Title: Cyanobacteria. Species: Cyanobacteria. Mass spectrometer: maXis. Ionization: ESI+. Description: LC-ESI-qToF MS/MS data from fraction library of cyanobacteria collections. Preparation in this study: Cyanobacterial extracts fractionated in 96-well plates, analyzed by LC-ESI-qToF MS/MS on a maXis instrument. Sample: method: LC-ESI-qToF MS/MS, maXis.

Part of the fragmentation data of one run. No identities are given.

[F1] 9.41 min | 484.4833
-----
274.1346; 100
275.1389; 98
236.1623; 78
464.3293; 77
466.3235; 76
272.1373; 73
140.1057; 55
289.2581; 50
467.3162; 47
137.0970; 44
308.3031; 42
98.0569; 39
288.2588; 38
159.1286; 37
178.0776; 37
141.1122; 36
482.3310; 36
465.3265; 34
428.3505; 32
482.2789; 32
482.8079; 32
153.1010; 32
176.0815; 30
132.0364; 30
278.2508; 30
290.2503; 30
307.2586; 30
376.0729; 30
448.2580; 30
109.1005; 29
308.2716; 29
334.6765; 29
465.3834; 29
353.1929; 28
130.0452; 27
222.2696; 27
-----

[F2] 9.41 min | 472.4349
-----
322.1520; 100
323.1605; 36
324.1479; 25
325.1560; 21
388.0977; 15
400.7380; 15
441.7545; 14
263.2758; 14
294.8554; 14
433.1875; 13
180.9811; 13
327.3116; 12
306.1228; 12
313.2643; 12
322.3257; 12
323.3950; 12
125.1310; 11
373.3068; 11
451.2463; 11
470.7356; 11
390.3240; 11
252.1796; 11
470.2758; 10
470.3188; 9
-----

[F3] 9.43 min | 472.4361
-----
322.1527; 100
324.1497; 21
470.2770; 18
323.1531; 11
429.2247; 10
325.1559; 10
176.9874; 9
423.3387; 9
147.0668; 7
393.1056; 7
405.3474; 6
469.5323; 6
465.2252; 6
373.8228; 6
79.9392; 6
195.0972; 5
406.2556; 5
466.7633; 5
182.8148; 5
307.1862; 5
206.2640; 5
217.7944; 5
302.7652; 5
345.3452; 5
117.0508; 5
135.0056; 5
169.0943; 5
467.4300; 5
238.9571; 4
297.1054; 4
338.8920; 4
270.8936; 4
336.9295; 4
267.8460; 4
355.2970; 4
313.2049; 4
-----

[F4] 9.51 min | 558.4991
-----
288.9225; 100
226.9489; 83
352.8987; 63
555.3186; 52
524.8591; 40
555.3717; 40
216.9283; 39
481.2257; 39
526.3374; 39
217.0983; 38
420.8756; 38
239.0057; 37
362.9126; 36
524.3895; 36
267.1683; 35
467.8206; 33
524.3348; 33
249.1418; 33
354.8906; 33
424.8928; 33
158.9980; 32
277.1726; 32
328.8579; 32
365.3127; 32
158.9632; 31
305.1761; 31
490.3279; 31
235.0560; 30
352.2581; 30
356.9106; 30
416.3070; 30
150.9341; 29
302.1207; 29
128.0667; 28
283.8359; 28
358.9612; 28
-----

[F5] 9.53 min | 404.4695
-----
186.0604; 100
353.1736; 97
313.8523; 85
261.1482; 69
336.0536; 69
360.8814; 69
402.3647; 69
326.7891; 68
199.0107; 65
316.1129; 65
280.3024; 62
130.9999; 58
390.0049; 58
132.9916; 57
158.9526; 57
294.9300; 57
283.2659; 55
335.6634; 54
226.9532; 51
-----

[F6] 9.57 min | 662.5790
-----
150.0867; 100
416.3093; 94
203.1022; 70
246.0969; 67
418.3121; 65
226.9488; 64
389.2519; 64
416.0113; 63
128.0686; 62
135.0812; 62
242.9163; 62
288.9276; 62
414.3073; 60
530.7559; 60
118.0752; 59
485.3308; 54
184.0970; 52
318.0829; 52
158.9599; 51
332.2946; 51
659.3855; 51
261.0705; 49
455.2403; 49
516.3293; 48
147.9943; 47
184.8809; 47
252.1281; 47
209.1312; 46
320.8559; 46
597.4072; 46
614.8884; 46
627.4430; 46
630.4178; 46
539.2078; 44
645.5390; 44
198.0512; 43
-----

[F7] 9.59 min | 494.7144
-----
226.9483; 100
288.9196; 22
362.9227; 10
381.2994; 10
492.4590; 10
451.9886; 9
358.9485; 9
170.8421; 8
270.3157; 8
430.9282; 8
320.8680; 8
333.7326; 7
464.7244; 7
489.8060; 7
453.7809; 7
477.2458; 7
483.7857; 7
134.9932; 7
242.2836; 7
487.7248; 7
294.9422; 7
443.9974; 7
447.7840; 7
453.1148; 7
454.7898; 7
462.3163; 7
484.7887; 7
220.9369; 7
243.2915; 7
363.8824; 7
425.3096; 7
445.8025; 7
455.1314; 7
492.7661; 7
440.8159; 6
444.3287; 6
-----

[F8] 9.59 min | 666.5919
-----
664.4301; 100
664.9365; 71
664.3784; 50
226.9491; 49
358.3049; 43
362.9339; 38
597.7892; 34
488.3051; 34
430.8895; 33
320.1100; 32
252.1246; 31
297.2305; 31
372.8168; 31
553.2687; 31
233.1093; 30
381.1714; 29
628.5296; 29
242.9315; 29
663.4249; 28
354.2783; 27
219.0932; 26
488.2655; 25
158.9647; 24
406.9394; 23
416.3195; 23
575.5619; 23
583.5683; 23
620.3929; 23
-----

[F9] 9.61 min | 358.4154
-----
288.9182; 100
220.9304; 66
356.2424; 33
341.3022; 30
199.0604; 29
94.0559; 28
109.1020; 26
205.0981; 25
249.1188; 25
164.1275; 24
289.9329; 24
288.0179; 22
320.1553; 22
335.1703; 22
315.1078; 21
315.2103; 21
335.1229; 21
283.7040; 21
355.9344; 21
287.7308; 20
342.3095; 20
114.1229; 19
242.2805; 18
314.8458; 18
317.1177; 18
320.2782; 18
103.0677; 18
241.7356; 18
259.0226; 18
259.2340; 17
312.8437; 17
356.3852; 17
139.0515; 17
311.7885; 17
330.2114; 17
347.2838; 17
-----

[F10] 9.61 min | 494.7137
-----
288.9175; 100
358.3040; 87
243.3039; 79
318.7999; 73
208.9353; 70
374.2785; 67
270.3120; 66
242.2802; 64
492.4524; 64
228.9528; 63
248.2306; 63
299.8750; 63
437.3169; 63
453.7674; 63
272.9037; 61
289.9159; 61
424.9022; 60
448.9471; 60
492.5319; 60
243.2698; 58
294.9394; 58
371.0741; 58
462.1793; 58
240.2711; 55
493.0577; 55
125.8506; 54
218.9312; 54
226.9498; 54
309.1443; 52
457.1187; 52
493.2001; 52
356.9081; 49
-----

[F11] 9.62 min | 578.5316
-----
298.1152; 100
300.1126; 24
299.1197; 22
259.1643; 18
488.2852; 17
253.1189; 10
490.2864; 9
258.1526; 9
260.1683; 6
226.9464; 6
212.0596; 6
342.1749; 6
334.3437; 5
472.2989; 5
241.1975; 5
301.1174; 5
490.3435; 4
403.2757; 4
291.1542; 4
46.0494; 4
280.1050; 4
448.2642; 4
143.1008; 4
219.1639; 4
487.2809; 4
255.2534; 4
338.1501; 4
491.2951; 4
446.8873; 4
576.5793; 4
257.1504; 4
323.1501; 4
489.2868; 4
576.4155; 4
203.8174; 4
254.1232; 4
-----

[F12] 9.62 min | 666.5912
-----
358.3021; 100
664.9332; 48
664.4455; 40
495.3496; 31
540.8861; 30
662.4615; 30
295.0864; 30
251.2500; 29
226.9496; 28
158.9622; 27
664.3839; 26
399.0922; 25
243.1518; 24
663.4366; 24
324.9235; 23
333.3109; 22
376.3258; 22
75.0890; 22
359.3143; 22
432.1628; 22
488.2743; 22
305.1262; 21
374.2515; 21
497.4381; 21
152.0873; 21
288.9171; 21
332.2906; 21
474.2418; 21
628.8690; 21
311.3143; 20
361.3469; 20
389.2573; 20
570.5117; 20
663.4813; 20
151.0884; 20
253.1243; 20
-----

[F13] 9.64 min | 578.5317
-----
298.1155; 100
300.1143; 44
299.1196; 24
259.1626; 23
488.2848; 16
342.1774; 16
254.1254; 12
164.1020; 12
405.2590; 11
489.2875; 11
260.1659; 10
217.1415; 10
210.0647; 10
576.8951; 9
403.2599; 9
261.1861; 8
576.4242; 8
285.1097; 8
133.0693; 8
253.1117; 7
344.1496; 7
212.0452; 7
218.1434; 7
254.1767; 7
456.7444; 7
256.1383; 6
503.8331; 6
521.2930; 6
287.8120; 6
474.2997; 6
323.2182; 6
465.3770; 6
167.0858; 6
226.9500; 6
158.9597; 6
298.1853; 6
-----

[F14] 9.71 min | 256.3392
-----
243.0417; 100
241.0342; 79
148.0526; 74
95.0839; 73
109.0940; 71
178.9914; 70
197.0137; 68
254.2438; 68
231.1630; 67
245.9379; 67
189.1680; 62
111.1155; 61
157.0861; 61
203.0855; 61
213.9220; 61
142.9369; 59
187.0198; 56
211.1799; 55
212.8898; 55
107.0621; 53
238.0463; 53
-----

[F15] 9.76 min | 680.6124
-----
417.2895; 100
-----

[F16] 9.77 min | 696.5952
-----
694.3865; 100
220.9382; 41
226.9504; 26
673.7722; 20
311.2940; 19
424.8918; 18
206.0779; 18
401.2083; 18
494.5417; 18
352.8937; 18
693.5781; 18
218.9175; 16
561.1029; 16
664.7668; 16
321.2083; 16
340.1310; 15
150.0890; 15
279.1046; 15
523.8522; 14
362.9204; 14
682.5052; 14
693.7668; 14
310.1510; 14
391.3274; 14
556.8585; 14
598.4001; 14
409.1123; 13
412.3836; 13
447.8872; 13
560.8724; 11
-----

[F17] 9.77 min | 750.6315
-----
680.4077; 100
709.3811; 68
681.4060; 56
711.3849; 45
682.4186; 28
710.3780; 26
712.3791; 17
683.4232; 16
362.9280; 11
392.8289; 11
748.8455; 10
718.8221; 9
456.1597; 9
304.9991; 9
263.1175; 9
353.2976; 8
452.8416; 8
151.9261; 8
243.0909; 8
388.8430; 8
441.2945; 8
680.5776; 8
710.9968; 8
424.9054; 8
709.5032; 8
462.8322; 8
578.5432; 8
656.5715; 8
434.3233; 7
684.4278; 7
706.1249; 7
728.6467; 7
216.9196; 7
618.4691; 7
669.1769; 7
693.3527; 7
-----

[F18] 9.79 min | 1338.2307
-----
680.4067; 100
681.4083; 43
682.4074; 16
683.4182; 7
-----

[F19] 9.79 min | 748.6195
-----
680.4078; 100
681.4116; 52
709.3781; 39
711.3801; 16
682.4064; 12
226.9457; 10
710.3867; 7
547.1832; 6
746.8361; 6
206.0720; 6
712.3775; 5
336.9193; 5
680.5523; 5
631.4846; 5
706.3254; 5
335.2117; 4
358.2376; 4
539.9029; 4
327.1782; 4
362.9259; 4
480.8765; 4
604.4133; 4
746.4722; 4
653.3163; 4
448.1818; 4
467.5453; 4
650.4249; 4
288.9250; 4
357.1423; 4
514.3024; 4
441.2983; 4
628.0134; 4
383.1806; 4
681.8082; 4
277.1726; 4
503.1249; 4
-----

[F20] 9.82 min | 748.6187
-----
680.4088; 100
709.3784; 57
681.4097; 47
710.3808; 33
682.4048; 22
226.9497; 21
711.3810; 18
683.4042; 15
227.9549; 10
495.3781; 10
744.4180; 9
286.2552; 9
547.1831; 9
399.0858; 9
602.7408; 9
712.3769; 9
299.0186; 8
387.2078; 8
610.9581; 8
674.9706; 8
681.4963; 8
539.6854; 8
262.9268; 8
274.1358; 8
708.1990; 8
165.1216; 7
449.2146; 7
710.6003; 7
158.9578; 7
108.9508; 7
253.0841; 7
270.8570; 7
678.1388; 7
447.9163; 7
646.4008; 7
693.3350; 7
-----

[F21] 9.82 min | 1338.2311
-----
680.4069; 100
681.4103; 71
682.4068; 35
226.9508; 11
678.5328; 9
1240.3256; 8
294.9337; 8
1284.2216; 8
684.4146; 6
1021.2365; 6
427.1645; 6
682.5202; 6
812.2036; 6
683.4222; 6
997.2419; 6
746.2600; 6
1075.6357; 6
1167.6758; 6
1325.8064; 5
1226.9039; 5
1305.3914; 5
-----

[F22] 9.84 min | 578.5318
-----
298.1152; 100
259.1648; 70
576.3807; 44
300.1140; 36
299.1168; 34
488.2850; 34
342.1768; 28
489.3007; 21
576.8863; 19
258.1577; 18
472.2955; 15
260.1680; 14
254.1259; 13
344.1727; 12
403.2590; 12
253.1189; 11
343.1790; 11
217.1417; 9
122.0540; 8
218.1689; 8
491.2784; 8
158.9621; 8
135.0000; 7
308.8976; 7
134.0582; 7
573.8008; 7
210.0618; 7
297.8740; 7
220.9292; 7
324.1631; 7
163.8547; 6
164.1056; 6
212.0305; 6
439.2749; 6
189.1017; 6
252.1149; 6
-----

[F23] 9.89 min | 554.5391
-----
333.2133; 100
244.1401; 95
352.8963; 92
273.1212; 85
551.8941; 83
174.1333; 76
518.3351; 71
417.2384; 70
232.1383; 68
552.3880; 68
509.4874; 67
551.3192; 64
482.7845; 62
441.2889; 61
480.9233; 61
510.3912; 61
254.2881; 58
329.2398; 58
484.8464; 58
109.0627; 55
536.4387; 55
301.2073; 53
419.2491; 53
551.6183; 53
227.9541; 52
-----

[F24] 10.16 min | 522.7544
-----
320.8569; 100
388.8466; 96
270.3132; 61
226.9508; 52
365.3308; 43
508.0013; 43
520.5886; 41
252.8731; 38
494.3541; 37
489.3090; 35
499.9500; 35
440.1147; 35
182.8865; 34
203.9058; 34
271.0102; 34
495.4964; 34
329.2433; 33
420.7459; 33
434.1890; 33
455.0238; 33
314.2856; 32
326.0011; 32
365.9587; 32
514.0411; 32
286.2444; 31
404.3304; 31
430.9189; 31
389.8605; 30
455.1639; 30
457.2810; 30
488.3315; 30
-----

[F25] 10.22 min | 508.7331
-----
226.9495; 100
407.2342; 84
256.3049; 81
444.3054; 76
414.0785; 74
288.9623; 71
505.7712; 69
506.8550; 68
363.7928; 66
270.3136; 63
345.4185; 63
469.3674; 63
304.8911; 61
268.2984; 60
329.2515; 58
487.8184; 55
306.8929; 53
506.3296; 53
-----

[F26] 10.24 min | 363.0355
-----
226.9517; 100
158.9627; 58
360.2392; 20
320.2881; 13
354.6640; 9
361.2404; 9
226.8235; 8
296.9126; 8
246.9256; 7
294.9405; 7
313.0209; 7
126.9766; 7
113.1389; 7
357.2061; 7
351.4106; 6
236.1313; 6
90.9766; 6
121.1424; 6
253.8667; 6
361.1532; 6
207.0989; 6
227.9614; 6
360.3667; 6
168.1377; 5
273.1843; 5
294.9781; 5
305.1447; 5
141.1273; 5
263.1172; 5
252.8751; 5
314.8476; 5
320.8620; 5
229.1555; 5
158.9919; 4
270.3096; 4
-----

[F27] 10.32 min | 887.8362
-----
494.5653; 100
495.5674; 42
495.2957; 33
496.5680; 18
609.2682; 17
591.2576; 15
496.3006; 13
549.2433; 12
610.2712; 11
413.2637; 10
592.2665; 10
550.2516; 10
466.5362; 9
414.2728; 8
226.9492; 8
497.5730; 7
533.2327; 7
362.9328; 6
497.3069; 6
611.2806; 6
317.6933; 5
692.7544; 5
743.8096; 5
503.2419; 5
494.6632; 5
514.2298; 5
442.8547; 5
715.8036; 5
158.9617; 5
314.8546; 5
413.4750; 4
277.9450; 4
446.1949; 4
531.2445; 4
594.8356; 4
827.6990; 4
-----

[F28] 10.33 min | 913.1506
-----
522.5947; 100
523.6005; 42
524.6005; 15
226.9475; 8
520.5765; 5
911.5784; 5
909.6471; 5
910.6533; 5
522.8953; 4
910.5610; 4
646.8408; 4
639.2809; 3
578.8441; 3
639.3356; 3
524.3117; 3
430.9107; 3
-----

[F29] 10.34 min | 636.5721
-----
226.9494; 100
430.9180; 73
362.9228; 72
389.2567; 38
246.1464; 36
590.3846; 27
566.8804; 26
306.0938; 25
634.4310; 25
367.1189; 24
252.8772; 24
288.9236; 23
364.9269; 22
73.0846; 21
364.1593; 21
249.1845; 20
268.7537; 20
363.9391; 20
626.8837; 20
158.9643; 19
261.1472; 19
275.1306; 19
346.3014; 19
206.0704; 19
344.8141; 19
499.8822; 19
227.9389; 19
362.3916; 19
456.9652; 18
599.5272; 18
432.9366; 18
494.7249; 18
499.3350; 18
367.8069; 17
571.3768; 17
599.9513; 17
-----

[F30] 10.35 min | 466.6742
-----
242.2823; 100
352.8021; 63
261.1279; 60
419.7455; 58
464.3680; 58
71.0051; 54
392.1130; 52
198.0761; 51
226.9813; 51
270.3062; 50
429.9106; 50
451.9332; 49
244.2906; 47
309.9776; 47
351.3381; 47
330.8010; 45
240.2616; 44
317.8481; 43
362.9283; 43
378.7929; 43
226.9473; 42
265.7733; 41
329.2390; 41
-----

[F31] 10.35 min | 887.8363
-----
494.5627; 100
495.5646; 43
609.2628; 26
608.2560; 19
610.2709; 16
592.2574; 14
413.2580; 12
591.2587; 11
226.9479; 10
495.3039; 8
496.5592; 8
549.2382; 8
550.2453; 7
611.2659; 7
559.2455; 6
158.9596; 5
413.3033; 5
566.5014; 5
415.2599; 4
487.4739; 4
242.0852; 4
227.9509; 4
539.2284; 4
298.0303; 4
821.4946; 4
326.8743; 4
496.3023; 4
821.5687; 4
336.2714; 4
551.2690; 4
523.2528; 3
531.2330; 3
316.2569; 3
521.2924; 3
609.3969; 3
880.4268; 3
-----

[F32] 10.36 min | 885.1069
-----
494.5628; 100
495.5645; 52
591.2586; 14
609.2688; 12
531.2315; 8
610.2688; 8
549.2542; 7
226.9467; 7
495.2911; 7
496.5684; 6
592.2659; 6
158.9603; 6
466.5261; 5
362.9309; 5
430.9098; 5
316.2569; 4
413.2610; 4
285.1068; 3
595.7370; 3
870.5687; 3
200.9520; 3
608.2627; 3
253.8719; 3
503.2356; 3
315.2277; 3
521.2152; 3
451.2565; 3
-----

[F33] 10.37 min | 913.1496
-----
522.5927; 100
523.5947; 38
226.9485; 27
494.5523; 20
911.5565; 13
497.2251; 13
465.2008; 12
520.3595; 11
288.1125; 11
528.8405; 11
558.0306; 11
524.5898; 11
808.3368; 11
910.6522; 11
639.3184; 10
841.9690; 10
135.0001; 10
634.2609; 10
294.9292; 9
572.2244; 9
136.0776; 9
551.2487; 9
605.4682; 9
632.2560; 9
827.7535; 9
451.3837; 9
522.6752; 9
216.9186; 9
441.2882; 9
495.5625; 9
870.7418; 9
298.9280; 9
577.4639; 9
838.8303; 9
909.7017; 9
488.8595; 8
-----

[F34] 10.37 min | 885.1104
-----
494.5620; 100
609.2675; 42
591.2577; 39
495.5671; 35
226.9514; 26
592.2596; 18
531.2406; 16
610.2839; 14
549.2433; 13
158.9598; 11
413.2632; 11
608.2541; 11
466.5281; 10
515.2395; 9
593.2520; 9
611.2780; 9
263.8496; 8
869.5618; 8
469.5552; 7
448.2221; 7
496.5714; 7
547.2509; 7
611.4774; 7
503.2613; 7
524.8188; 7
494.4649; 6
773.6342; 6
324.2638; 6
366.9184; 6
559.2133; 6
243.9377; 6
527.2490; 6
750.4604; 6
830.2577; 6
159.9675; 6
379.0799; 6
-----

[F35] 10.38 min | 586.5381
-----
298.1146; 100
488.2814; 29
300.1129; 25
487.2800; 25
299.1160; 19
257.1483; 16
301.1164; 13
583.4122; 12
554.8616; 12
568.3223; 12
242.0978; 11
449.1833; 11
418.8533; 10
584.8615; 10
226.9493; 10
354.2033; 10
450.8088; 10
454.8492; 10
414.2469; 9
520.3753; 9
583.8897; 9
290.2414; 9
472.2848; 9
324.1455; 9
292.1569; 9
302.1226; 8
406.2071; 8
451.8574; 8
460.3371; 8
541.4094; 8
171.0633; 8
254.1260; 8
259.1635; 8
352.1967; 8
582.9142; 8
452.3197; 6
-----

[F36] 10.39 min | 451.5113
-----
413.2651; 100
414.2696; 25
226.9490; 15
448.2900; 13
318.8695; 13
382.3482; 11
381.2923; 10
336.3239; 10
258.8288; 10
413.0109; 10
300.1665; 9
385.1874; 9
448.3939; 9
428.4128; 9
195.0582; 9
158.9808; 9
385.2894; 9
261.0245; 9
312.9084; 8
397.2698; 8
149.1298; 8
302.1698; 8
166.0850; 8
236.2359; 8
268.9872; 8
449.3886; 8
449.1922; 8
141.0710; 7
367.2753; 7
169.1254; 7
201.1622; 7
312.8281; 7
363.7935; 7
371.1608; 7
395.0455; 7
407.3274; 7
-----

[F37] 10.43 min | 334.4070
-----
321.3145; 100
303.3026; 60
195.1735; 31
226.2135; 29
198.1934; 29
132.9831; 25
205.1939; 25
163.1462; 24
332.2971; 23
128.1060; 22
97.1037; 22
111.1160; 22
139.1114; 22
167.1772; 22
153.1607; 21
268.2604; 21
279.2587; 21
198.2180; 20
247.2397; 20
254.2514; 20
97.0606; 20
212.1948; 20
221.2243; 20
227.2444; 20
313.9210; 20
332.1756; 19
118.0717; 19
219.2188; 19
313.8047; 19
317.2906; 19
332.3334; 18
177.1547; 18
282.2667; 18
283.1301; 17
240.2276; 14
-----

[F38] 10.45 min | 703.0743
-----
360.3224; 100
361.3250; 97
362.3307; 54
226.9516; 48
430.9182; 20
534.9748; 13
320.8606; 12
158.9630; 12
498.9117; 11
566.9030; 10
363.3313; 10
535.4849; 10
362.9305; 9
598.3051; 8
226.9833; 8
535.9775; 7
369.1817; 7
125.0958; 7
252.8814; 7
296.1290; 6
700.5238; 6
337.7248; 6
365.1050; 6
536.4560; 6
687.5708; 6
224.7907; 6
486.3670; 6
338.3452; 6
125.1537; 5
310.3133; 5
467.5470; 5
567.8904; 5
636.3880; 5
151.0765; 5
227.9469; 5
359.9702; 5
-----

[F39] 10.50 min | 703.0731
-----
226.9499; 100
361.3227; 96
360.3225; 69
362.3270; 62
430.9111; 57
362.9157; 34
566.8834; 24
158.9624; 17
199.8168; 12
672.4319; 11
363.3233; 11
499.9029; 11
535.4798; 11
451.3079; 10
130.0832; 10
361.4153; 10
363.9330; 10
210.0012; 10
265.9554; 10
116.0595; 9
363.2754; 9
525.1719; 9
301.2071; 9
436.1567; 9
511.9247; 9
421.1091; 9
432.9221; 9
455.2995; 9
670.4980; 9
184.8836; 8
263.2262; 8
498.8953; 8
521.0614; 8
656.3954; 8
366.2632; 8
466.7907; 8
-----

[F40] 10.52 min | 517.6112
-----
515.3323; 100
294.2564; 47
379.0762; 39
515.3799; 38
107.9679; 35
415.2970; 34
470.3666; 34
82.1136; 33
451.3634; 32
226.9440; 32
239.8395; 32
294.8575; 31
361.3244; 29
305.9857; 29
474.4675; 27
145.0815; 25
502.3467; 25
515.5300; 25
270.3106; 21
-----
